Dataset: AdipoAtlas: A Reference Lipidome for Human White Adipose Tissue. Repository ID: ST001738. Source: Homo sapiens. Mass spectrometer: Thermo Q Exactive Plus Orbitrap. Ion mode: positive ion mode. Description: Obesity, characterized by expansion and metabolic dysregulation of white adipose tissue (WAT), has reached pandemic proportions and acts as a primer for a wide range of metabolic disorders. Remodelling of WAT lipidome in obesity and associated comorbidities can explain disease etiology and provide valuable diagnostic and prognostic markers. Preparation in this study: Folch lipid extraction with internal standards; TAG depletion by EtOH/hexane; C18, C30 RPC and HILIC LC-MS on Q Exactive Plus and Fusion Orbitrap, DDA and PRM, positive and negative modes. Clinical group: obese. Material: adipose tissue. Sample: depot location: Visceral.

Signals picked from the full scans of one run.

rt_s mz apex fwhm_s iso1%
855 167.129 2.6e6 6 10
855 154.098 2.2e6 17 -
855 179.129 1.8e6 5 -
855 206.140 1.6e6 5 16
855 231.135 1.6e6 3 -
855 152.118 1.5e6 7 -
855 194.140 1.5e6 3 -
855 180.124 1.4e6 7 -
855 191.129 1.2e6 7 -
855 155.129 1.2e6 3 -
855 208.119 1.2e6 3 -
855 219.135 1.2e6 6 -
855 183.124 1.0e6 5 -
855 233.151 1.0e6 2 -
855 218.140 1.0e6 3 13
855 184.108 1.0e6 4 -
855 194.104 9.1e5 3 -
855 223.119 8.2e5 5 -
855 245.151 7.7e5 2 -
855 181.145 7.6e5 3 -
855 168.113 7.6e5 5 -
855 208.156 7.6e5 5 -
855 195.124 7.5e5 3 -
855 156.113 7.3e5 5 -
855 170.092 7.3e5 5 -
855 205.120 6.6e5 3 -
855 225.135 6.6e5 2 -
855 193.145 6.2e5 3 -
855 222.135 6.1e5 2 -
855 230.140 6.0e5 5 -
855 171.124 5.8e5 3 -
855 209.103 5.7e5 8 -
855 272.162 5.7e5 2 -
855 270.146 5.6e5 5 -
855 256.131 5.6e5 5 -
855 207.124 5.4e5 9 -
855 166.134 5.3e5 3 -
855 247.130 5.3e5 2 -
855 154.134 4.9e5 4 -
855 257.151 4.7e5 2 -
